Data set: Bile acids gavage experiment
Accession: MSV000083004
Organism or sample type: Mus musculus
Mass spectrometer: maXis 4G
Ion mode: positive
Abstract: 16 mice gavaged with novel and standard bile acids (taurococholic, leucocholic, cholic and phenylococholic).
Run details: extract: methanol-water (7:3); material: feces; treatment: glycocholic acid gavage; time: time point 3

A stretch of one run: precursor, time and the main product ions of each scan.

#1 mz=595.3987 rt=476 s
335.1881:100 317.1776:79 318.1785:19 336.1900:16

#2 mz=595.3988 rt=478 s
335.1885:100 317.1779:59 336.1900:15 318.1773:13 358.2039:7 319.1738:5 126.0237:4

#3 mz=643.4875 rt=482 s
331.2224:100 332.2291:24 335.2551:19 333.2307:9 543.2517:4 165.0913:4

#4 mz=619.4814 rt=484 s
307.2257:100 308.2232:26 540.0113:23 311.2234:22 335.2537:21 134.9985:14 413.9694:13 336.2611:12 475.9717:12 331.2159:12 333.2331:10 307.1541:10 478.0038:10 242.9274:9 520.2707:9 191.0713:9 405.2467:9 263.1359:9 503.2464:8 87.0511:8 332.2325:8 558.0183:8 486.2517:8 561.2073:8 193.0854:8 484.2639:8 378.1578:7 521.0794:7 164.9271:7 147.1093:7 311.0723:6

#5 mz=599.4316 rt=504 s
337.2030:100 338.2053:19 355.2113:14 319.1932:12 339.2057:9 356.2129:7 107.0872:5

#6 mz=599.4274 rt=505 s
337.2031:100 319.1965:27 338.2046:25 355.2178:18 131.0757:10 148.0089:10 356.2149:9 123.0847:9 309.2127:6 200.1653:6 517.9261:6 103.0793:6 265.2484:6 241.0902:6 339.1981:6 137.0632:6 198.0858:6 320.2079:6 341.2051:6 349.1826:6 191.1334:5 197.0812:5 193.0825:5 379.2819:5 211.0326:5 223.0821:5 98.0749:5 133.0891:5 143.0880:5 504.2578:5

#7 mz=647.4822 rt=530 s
337.2326:100 338.2374:26 333.2393:10 647.4744:9 339.2478:8 101.0723:6 547.2949:5 367.2388:5 95.0962:5 437.7754:5 245.1441:5 309.1649:5 337.1760:5 219.1665:5 645.3911:5 207.1250:4 111.0844:4 177.1153:4 565.4637:4 89.0616:4 333.1996:4 354.1968:4 431.2808:4

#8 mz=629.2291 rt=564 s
331.1013:100 343.1010:34 332.1057:21 344.1086:8 333.1053:6 226.9539:5 319.2215:5 317.1216:4 169.0484:4 361.1035:4 184.8892:4 123.0470:4

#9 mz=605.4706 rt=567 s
605.4724:100 309.1213:14 307.2294:9 135.0045:8 321.2380:7 205.1329:5 603.4030:5 400.0848:5 116.0804:4 321.1177:4 181.0822:4 337.2719:4 101.0652:4 321.1614:4 317.1519:4 90.9819:3 347.1815:3 543.4550:3 123.1156:3 185.8919:3 134.1098:3 177.1026:3 200.9618:3

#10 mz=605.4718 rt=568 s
605.4737:100 307.2249:48 321.2405:30 309.1249:9 217.9251:8 89.0630:7 193.0784:7 322.2404:7 387.2429:7 277.1290:7 395.1506:6 295.1444:6 474.7282:6 401.2587:6 132.9920:6 301.0504:6 279.0632:6 321.1306:5 199.0987:5 242.9243:5 403.2673:5 404.8268:5 529.3760:5 275.2769:5 333.8730:5

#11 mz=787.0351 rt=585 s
177.1136:100 787.0403:90 133.0889:72 213.1086:56 208.1367:45 191.1274:43 205.1485:41 147.1053:38 129.0919:38 273.1874:34 186.1256:34 180.1061:33 201.1315:31 193.1337:31 288.1907:29 178.1138:28 89.0635:25 403.2280:24 187.1167:23 315.1808:22 194.1219:22 217.1883:22 159.1401:22 249.1669:22 252.1640:22 221.1389:21 143.1079:20 547.3408:20 151.0868:20 245.1521:19 184.0739:19 215.1368:18 382.2318:18 605.5598:18 175.1355:18 103.0795:18

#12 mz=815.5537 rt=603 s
815.5602:100 133.0891:37 186.1260:37 191.1283:31 273.1876:30 175.1368:26 215.1464:24 89.0638:22 184.0718:22 621.4039:20 244.1652:20 117.0925:20 505.3332:18 147.1060:18 213.1100:16 331.2285:16 180.1049:16 225.1378:14 813.0742:13 813.5431:13 177.1149:13 321.1982:13 563.3559:13 179.1200:13 233.1745:13 205.1496:13 207.1268:13 431.2649:12 161.1208:12 103.0802:12 172.1088:12 226.9589:11 235.1575:11 131.1096:11 245.1581:11 271.1498:11

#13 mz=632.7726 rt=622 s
226.9518:100 362.9226:13 158.9665:10 430.8984:10 123.0442:7 294.9288:6 347.2003:6 197.1199:6 132.9879:5 189.0502:5 149.1322:5 443.2194:5 179.0960:5 221.1603:5 292.1822:5 117.0985:5 447.2932:5 277.0990:5 426.1713:5 391.2064:4 463.2912:4 613.4238:4

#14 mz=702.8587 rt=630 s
226.9516:100 158.9706:22 362.9161:14 175.1290:13 679.4503:9 496.3354:8 390.2597:8 199.0909:8 505.3457:8 503.3041:7 227.9498:7 389.2163:7 135.0058:7 159.1456:7 279.2238:6 294.9290:6 216.9247:5 380.2610:5 561.3630:5 186.1235:5 433.7756:5 214.1353:5 310.1919:5 380.7628:5 389.2666:5 147.0921:5 177.1120:5 189.0503:5 430.9037:5 524.2013:5 294.9542:5 413.7910:5 117.0929:5 298.9687:5 340.9982:5 205.1437:5

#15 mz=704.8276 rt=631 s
226.9505:100 362.9241:59 430.9117:56 175.1342:23 115.0775:19 273.1812:17 447.2864:16 342.2061:16 432.9074:16 497.3239:14 244.1688:14 467.3049:13 702.5222:13 213.1121:12 363.9237:12 177.1141:11 498.8993:11 261.9154:11 679.4501:10 131.1090:10 480.8186:10 135.0835:9 233.1733:9 307.1866:9 466.8629:9 389.2494:9 179.1125:8 438.2966:8 215.1434:8 270.9747:8 607.3769:8 298.9741:8 206.1180:8 331.2043:8 101.0749:8 660.4926:8

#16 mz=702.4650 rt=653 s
226.9512:100 362.9234:63 430.9116:39 294.9352:17 175.1397:11 194.1252:9 133.0885:9 363.9293:8 467.2988:7 99.0831:7 431.9249:7 307.1450:7 227.9513:7 115.0814:7 186.1276:7 233.1708:7 505.3311:6 273.1579:6 270.9794:6 295.1222:6 172.1125:6 636.4702:6 108.0877:6 187.1172:6 433.1028:6 117.0960:5 429.0490:5 431.8979:5 579.3274:5 363.2721:5 147.1152:5 244.1647:5 435.2466:5 409.2785:5 702.4617:5 290.6823:5

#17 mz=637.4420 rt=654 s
226.9513:100 362.9273:25 430.9130:11 227.9525:10 337.1228:8 367.1722:8 635.2885:7 447.2856:7 238.9913:6 326.1559:6 430.8465:6 243.0660:6 634.4139:6 593.3890:6 419.2616:6 283.2497:5 317.1944:5 193.0842:5 364.9401:5 393.1447:5 570.3198:5 500.8990:5 520.3340:5 548.8097:5 157.1226:5 603.4442:5 430.2531:5 535.3427:5 86.1020:5 367.0743:5 366.0129:5 213.0999:5 443.1164:5 576.4818:4

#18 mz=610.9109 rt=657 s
135.0061:100 270.9791:71 200.9547:54 283.2648:22 226.9528:22 336.9293:14 123.0456:12 158.9669:10 295.1515:8 181.0848:6 293.1322:6 311.1504:6 205.0517:5 209.0797:5 237.1145:5 161.0202:4 284.2663:4 339.1413:4

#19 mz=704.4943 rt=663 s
226.9522:100 362.9275:61 430.9186:41 294.9391:22 298.9677:13 186.1246:12 175.1335:11 498.9168:9 158.1163:8 227.9584:8 313.1997:7 432.9134:7 296.9870:7 366.9532:7 301.1577:7 701.5555:7 701.4304:6 129.0912:6 679.4488:6 626.7527:6 702.1427:6 467.2964:6 235.0934:6 429.2862:6 100.1142:5 505.3365:5 374.7346:5 315.1100:5 503.3239:5 637.5153:5 103.0751:5 702.4551:5 302.1932:5 561.3660:5 701.3735:5 205.1489:5

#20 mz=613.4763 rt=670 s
613.4818:100 135.0040:27 270.9775:20 283.2605:12 181.0772:10 123.0398:10 237.1058:8 295.1530:8 341.1994:8 209.0788:7 555.4794:6 197.0817:6 245.0704:6 611.4589:6 177.1426:6 214.9477:5 313.1750:5 219.1716:5 216.9354:5 195.1102:5 221.1526:5 396.2028:5

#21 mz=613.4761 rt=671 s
613.4777:100 283.2583:11 135.0025:9 270.9813:7 226.9511:6 255.2292:4 193.0893:4 123.0431:3 253.1431:3 153.0956:3 200.9873:3 335.1528:3 353.1378:3 132.9929:3 253.1087:3 267.1235:3 216.9266:2 308.9763:2 113.1349:2 343.1268:2 214.9747:2 281.1336:2 301.0139:2

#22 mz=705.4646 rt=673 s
637.4793:100 226.9508:37 638.4848:36 158.9672:14 639.4863:14 362.9253:6 359.2560:5 640.4946:4

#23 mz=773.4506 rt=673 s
637.4806:100 638.4850:49 226.9505:25 362.9259:12 639.4951:11 158.9727:7 339.1461:6 191.1244:5 147.1007:5 237.1114:5 705.5674:5 221.1170:4 298.0261:4 267.1245:4

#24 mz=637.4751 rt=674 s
637.4794:100 226.9502:78 158.9683:41 283.2596:20 359.2496:12 195.1005:12 311.2999:12 90.9799:10 301.2133:10 123.0466:9 270.9771:9 233.1173:8 336.2580:8 337.2693:8 255.0479:7 104.0648:7 115.0739:7 174.1386:7 261.9643:7 357.2385:7 324.2240:7 181.0927:6 303.2172:6 337.1964:6 366.9625:6 305.2490:6 307.2162:6 139.0753:6 299.9768:6 296.9784:6 337.2338:6 367.1424:6 568.9606:6 521.3306:6 135.0014:6 293.1291:6

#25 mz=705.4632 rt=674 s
637.4778:100 638.4775:43 226.9516:25 639.4962:10 362.9323:7 227.9574:6 90.9799:6 301.2075:4 702.5938:4

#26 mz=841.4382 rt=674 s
226.9501:100 158.9653:51 362.9245:13 430.9088:12 90.9823:7 294.9542:5 227.9574:5 191.1254:4 637.4858:4 133.0867:4 511.2832:4

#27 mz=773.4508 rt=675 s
637.4801:100 638.4789:47 226.9503:44 639.4763:17 362.9246:13 213.1090:7 430.9135:6 294.9391:6 158.9717:5 297.1352:5 298.0234:5 298.9713:5 325.1633:5 444.9131:5 498.8107:5 771.5734:5 475.2873:5 237.1481:4 399.2718:4 498.9000:4 637.4074:4 192.0584:4 192.1287:4 415.1372:4 607.3887:4 223.1413:4 425.2426:4 249.1690:4 431.9413:4

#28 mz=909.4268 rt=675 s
226.9523:100 158.9669:15 294.9400:13 637.4761:8 599.4630:6 362.9224:5 638.4825:5 498.9000:4

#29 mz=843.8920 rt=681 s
226.9528:100 158.9659:21 362.9272:14 117.0958:14 294.9397:11 199.0995:9 133.0864:9 281.1920:8 271.1057:8 151.0812:7 157.0923:7 566.8730:7 218.9328:6 252.8710:6 228.9562:6 525.0802:6 328.2251:6 507.2986:6 768.7863:6 162.0249:6 197.1134:6 430.9160:6 405.3752:6 655.5217:6 176.1391:5 840.5286:5 429.3297:5 734.8139:5 740.0473:5 175.1316:5 335.2901:5 526.3387:5

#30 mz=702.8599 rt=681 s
226.9527:100 362.9265:22 158.9642:17 90.9800:10 233.1805:6 270.9697:6 275.1240:6 430.9182:5 135.0078:5 637.4863:5 309.9849:4 597.3966:4 168.9856:4 227.9553:4 389.2501:4 363.9212:4

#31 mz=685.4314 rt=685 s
685.4390:100 270.9748:12 226.9507:11 158.9717:10 437.1862:10 176.0741:9 683.5472:9 181.0925:9 213.1035:6 683.6023:6 333.1778:6 162.0507:6 169.0654:6 341.1593:6 255.0727:6 395.2106:6 138.0719:5 191.1416:5 207.1388:5 177.1160:5 179.1103:5 275.1212:5 285.0716:5

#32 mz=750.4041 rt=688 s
709.3799:100 711.3779:61 710.3849:53 712.3851:15 270.9794:14 158.9678:8 226.9514:7 291.1188:6 135.0048:5 175.1342:5 191.0358:5 563.3708:5 712.3030:5 188.1098:5 411.7638:5 259.1732:5 222.1570:5 621.3854:5 151.1565:5 365.2343:4 389.2313:4 283.1841:4 437.1814:4 311.1486:4 190.9291:4 352.1690:4 314.1888:4 344.2448:4

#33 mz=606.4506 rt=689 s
606.4575:100 200.9527:49 336.9270:15 226.9621:11 249.1108:11 211.0970:11 421.1908:11 279.1248:10 603.4095:10 436.4138:10 195.1071:9 97.1053:9 235.1199:9 241.1776:9 337.1542:9 429.2947:9

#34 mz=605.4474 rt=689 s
605.4537:100 123.0393:11 235.0976:8 475.3372:7 265.1101:6 340.1642:6 135.0079:6 310.3139:6 136.0070:6 186.1254:6 257.1210:6 334.9214:6 270.9778:6 497.2286:6 221.1145:5 310.9034:5 249.1173:5 333.2921:5

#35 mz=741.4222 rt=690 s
605.4530:100 606.4589:39 607.4722:12 226.9540:10 268.9614:9 195.0964:8 278.1498:7 739.6494:7 321.1495:6 675.4451:6 335.1832:6 551.3244:6 537.2292:6 688.8087:6 337.2031:6 135.0066:5 179.0653:5 400.8590:5 739.5312:5 206.0606:5 301.0992:5 398.0534:5 98.0683:5 228.9566:5

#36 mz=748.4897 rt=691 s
709.3822:100 226.9524:35 711.3887:17 710.3803:17 474.9375:16 270.9799:16 269.1930:7 542.9314:7 87.0486:6 712.3688:6 173.1186:6 746.6317:5 255.1133:5 545.2883:5 241.0800:5 145.1192:5 294.9521:5 382.1936:5 444.0444:5 546.0271:5 745.5942:5 319.1082:5 496.8270:5 214.1351:5 744.6032:5 606.4467:4 616.8489:4 633.4880:4 205.1331:4 268.9590:4 115.0771:4 523.3038:4 526.8297:4 213.1047:4 425.2650:4

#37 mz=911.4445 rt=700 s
226.9520:100 158.9672:20 639.4780:11 294.9381:6 811.7056:6 227.9508:6 640.4736:6 908.7885:5 362.9306:5 506.4268:5 137.0481:4 366.2047:4 473.0677:4 334.8744:4 504.0360:4 177.1389:4 506.0052:4 572.8639:4

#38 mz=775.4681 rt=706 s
639.4922:100 640.4963:39 641.5117:10 226.9460:4 158.9731:4 303.1230:4

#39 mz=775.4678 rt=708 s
639.4929:100 640.4962:44 641.5052:14 359.2489:5 158.9644:4 640.4333:4

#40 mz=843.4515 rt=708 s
226.9511:100 158.9655:41 90.9803:15 639.4918:7 227.9587:5
